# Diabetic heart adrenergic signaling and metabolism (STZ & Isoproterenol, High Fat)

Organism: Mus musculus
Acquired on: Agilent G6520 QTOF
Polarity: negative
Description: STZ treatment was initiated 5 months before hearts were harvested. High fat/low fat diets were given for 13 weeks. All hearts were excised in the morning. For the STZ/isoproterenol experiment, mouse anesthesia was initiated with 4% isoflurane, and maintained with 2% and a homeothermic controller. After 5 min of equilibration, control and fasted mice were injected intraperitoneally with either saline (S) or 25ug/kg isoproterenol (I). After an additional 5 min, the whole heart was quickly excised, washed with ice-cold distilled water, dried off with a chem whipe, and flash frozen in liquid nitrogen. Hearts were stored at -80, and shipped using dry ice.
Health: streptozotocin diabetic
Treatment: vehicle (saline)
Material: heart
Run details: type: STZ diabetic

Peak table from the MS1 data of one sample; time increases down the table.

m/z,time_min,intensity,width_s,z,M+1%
215.026,15.19,8.9e2,99,-,-
278.839,15.19,7.8e2,53,-,-
488.266,15.20,7.9e2,11,-,-
249.023,15.22,1.1e3,9,-,-
693.954,15.24,8.6e2,89,-,-
134.888,15.25,1.1e3,11,-,-
306.066,15.29,9.0e2,19,-,-
449.278,15.32,8.8e2,41,-,-
489.263,15.33,1.3e3,77,-,-
258.911,15.38,1.2e3,14,-,-
272.049,15.40,1.6e3,9,-,-
327.057,15.40,1.3e3,6,-,-
290.105,15.40,9.6e2,7,-,-
146.038,15.42,9.2e2,46,-,-
443.122,15.42,9.2e2,34,-,-
174.952,15.42,8.8e2,9,-,-
271.096,15.43,1.2e3,11,-,-
461.263,15.45,1.3e3,57,-,-
311.087,15.45,9.2e2,8,-,-
482.996,15.47,2.4e3,11,1,19
210.918,15.47,8.6e2,34,-,-
467.023,15.48,1.7e3,12,-,-
461.257,15.48,1.0e3,9,-,-
387.106,15.50,3.9e3,11,-,-
513.282,15.50,1.0e3,71,-,-
407.266,15.52,1.2e3,9,-,-
425.062,15.52,1.1e3,8,-,-
472.239,15.57,9.6e2,77,-,-
991.929,15.57,7.8e2,67,-,-
116.958,15.60,1.3e3,9,-,-
489.265,15.65,1.6e3,53,-,-
470.243,15.65,1.4e3,69,-,-
249.025,15.65,1.0e3,34,-,-
274.044,15.67,1.4e3,40,-,-
258.914,15.67,1.3e3,14,-,-
366.003,15.68,1.4e3,26,-,-
501.253,15.68,9.7e2,17,-,-
345.068,15.70,1.6e3,8,-,-
116.955,15.70,1.2e3,14,-,-
145.056,15.70,1.0e3,61,-,-
309.069,15.70,9.1e2,9,-,-
346.020,15.73,1.2e3,21,-,-
401.981,15.73,9.0e2,22,-,-
167.029,15.73,7.8e2,7,-,-
210.922,15.75,1.0e3,11,-,-
182.052,15.77,2.8e3,21,-,-
96.966,15.77,2.0e3,23,-,-
242.072,15.77,1.9e3,15,-,-
288.058,15.77,1.0e3,38,-,-
488.264,15.77,9.8e2,51,-,-
487.269,15.78,2.4e3,238,-,-
122.975,15.78,1.8e3,13,-,-
529.278,15.78,9.0e2,7,-,-
143.041,15.80,1.3e3,29,-,-
381.977,15.80,1.1e3,23,-,-
210.918,15.80,9.8e2,14,-,-
325.016,15.82,1.8e3,43,-,-
327.014,15.83,8.6e2,13,-,-
254.067,15.83,8.5e2,25,-,-
78.956,15.85,1.2e3,18,-,-
515.269,15.85,1.1e3,70,-,-
329.062,15.87,8.5e2,22,-,-
247.034,15.88,2.2e3,184,-,-
828.970,15.92,1.7e3,364,-,-
255.068,15.92,1.3e3,16,-,-
503.260,15.93,1.0e3,88,-,-
167.031,15.93,8.1e2,20,-,-
282.243,15.95,1.1e3,144,-,-
134.890,15.97,1.3e3,121,-,-
501.249,15.97,8.0e2,29,-,-
442.124,15.98,8.1e2,45,-,-
470.243,16.00,1.3e3,30,-,-
173.951,16.00,8.9e2,56,-,-
407.269,16.03,1.8e3,65,-,-
174.948,16.03,8.2e2,34,-,-
288.902,16.11,1.2e3,15,-,-
182.052,16.11,1.0e3,15,-,-
714.146,16.18,1.4e3,14,-,-
210.923,16.18,1.3e3,7,-,-
292.883,16.20,1.2e3,7,-,-
156.938,16.20,9.4e2,11,-,-
390.239,16.26,8.5e2,19,-,-
249.026,16.30,1.0e3,17,-,-
177.961,16.31,8.2e2,14,-,-
196.901,16.31,8.0e2,21,-,-
473.266,16.33,8.1e2,17,-,-
161.987,16.35,1.2e3,13,-,-
197.963,16.35,1.1e3,6,-,-
449.278,16.35,8.5e2,9,-,-
78.956,16.36,3.0e3,13,-,-
132.934,16.36,7.8e2,10,-,-
112.047,16.38,1.1e3,42,-,-
176.040,16.38,8.1e2,36,-,-
197.960,16.41,8.0e2,9,-,-
194.903,16.48,1.2e3,11,-,-
503.256,16.50,7.8e2,15,-,-
435.269,16.55,9.4e2,22,-,-
345.078,16.56,1.3e3,130,-,-
449.280,16.56,1.2e3,23,-,-
488.267,16.56,7.9e2,33,-,-
141.013,16.58,8.2e2,12,-,-
308.065,16.63,1.2e3,31,-,-
196.900,16.64,8.2e2,19,-,-
470.244,16.66,9.7e2,69,-,-
248.965,16.69,9.7e2,46,-,-
272.079,16.74,1.1e3,5,-,-
434.284,16.76,1.2e3,91,-,-
714.147,16.78,1.7e3,16,1,21
120.034,16.81,8.0e2,85,-,-
447.260,16.86,1.0e3,13,1,46
174.952,16.91,9.4e2,7,-,-
257.918,16.91,7.9e2,15,-,-
249.025,16.96,1.0e3,9,-,-
388.121,17.01,8.2e2,9,-,-
347.083,17.01,8.1e2,6,-,-
447.265,17.03,9.1e2,13,-,-
489.263,17.04,1.7e3,34,-,-
959.950,17.08,1.0e3,150,-,-
116.956,17.13,1.3e3,15,-,-
272.081,17.14,7.9e2,37,-,-
390.242,17.16,8.2e2,63,-,-
198.947,17.18,1.5e3,127,-,-
489.268,17.19,1.2e3,7,-,-
132.930,17.19,9.5e2,15,-,-
134.888,17.19,9.3e2,26,-,-
327.011,17.19,9.0e2,76,-,-
220.880,17.21,1.1e3,19,-,-
503.262,17.21,1.0e3,91,-,-
693.953,17.21,8.1e2,107,-,-
234.915,17.23,2.3e3,54,-,-
156.937,17.23,1.0e3,31,-,-
447.259,17.27,9.0e2,9,-,-
249.028,17.29,8.3e2,24,-,-
194.901,17.31,1.5e3,62,-,-
122.964,17.34,1.5e3,193,-,-
488.272,17.36,8.0e2,14,-,-
174.948,17.42,1.1e3,44,-,-
515.269,17.44,7.9e2,49,-,-
473.264,17.46,8.1e2,13,-,-
249.023,17.49,8.7e2,23,-,-
325.014,17.51,1.8e3,152,-,-
196.897,17.52,1.3e3,51,-,-
274.044,17.52,1.3e3,88,-,-
489.265,17.56,1.4e3,136,-,-
390.238,17.56,7.9e2,17,-,-
463.263,17.59,8.4e2,22,-,-
249.028,17.59,8.1e2,10,-,-
336.887,17.64,8.3e2,21,-,-
248.966,17.66,7.9e2,16,-,-
282.244,17.67,1.0e3,43,-,-
435.269,17.67,8.8e2,46,-,-
214.906,17.71,1.6e3,15,-,-
287.900,17.71,1.1e3,5,-,-
174.980,17.71,7.9e2,17,-,-
449.277,17.74,1.2e3,137,-,-
327.017,17.77,8.5e2,8,-,-
220.881,17.77,8.0e2,6,-,-
489.260,17.84,1.3e3,16,-,-
249.027,17.91,7.9e2,24,-,-
194.901,17.92,1.4e3,19,-,-
156.939,17.94,1.2e3,60,-,-
434.281,17.97,9.2e2,5,-,-
194.905,17.99,1.4e3,34,-,-
463.258,17.99,9.7e2,19,-,-
155.941,18.02,9.7e2,113,-,-
433.283,18.05,3.1e3,289,-,-
366.877,18.05,8.1e2,44,-,-
447.262,18.07,1.1e3,150,-,-
256.226,18.07,9.8e2,15,-,-
408.271,18.09,8.3e2,73,-,-
256.227,18.14,1.2e3,38,-,-
488.271,18.15,8.0e2,23,-,-
134.889,18.17,1.0e3,27,-,-
435.271,18.17,8.1e2,20,-,-
247.033,18.20,1.4e3,24,-,-
247.036,18.22,9.8e2,7,-,-
210.924,18.24,3.0e3,97,-,-
217.077,18.24,1.4e3,12,-,-
434.285,18.24,9.5e2,20,-,-
120.033,18.24,8.2e2,14,-,-
194.904,18.27,1.2e3,15,-,-
248.964,18.27,7.8e2,54,-,-
229.075,18.29,2.5e3,34,-,-
116.953,18.29,1.3e3,118,-,-
239.026,18.29,1.2e3,12,-,-
463.260,18.29,9.2e2,9,-,-
257.917,18.29,8.5e2,81,-,-
274.873,18.29,8.5e2,79,-,-
312.896,18.34,8.2e2,37,-,-
274.045,18.34,7.9e2,8,-,-
447.049,18.35,1.6e3,9,1,24
463.020,18.35,1.1e3,11,-,-
503.260,18.35,8.8e2,96,-,-
304.051,18.35,8.4e2,16,-,-
194.899,18.39,1.7e3,22,-,-
427.072,18.40,1.3e3,11,-,-
249.028,18.40,7.9e2,10,-,-
253.041,18.42,3.2e3,21,-,-
252.046,18.42,2.2e3,10,-,-
268.893,18.44,1.3e3,95,-,-
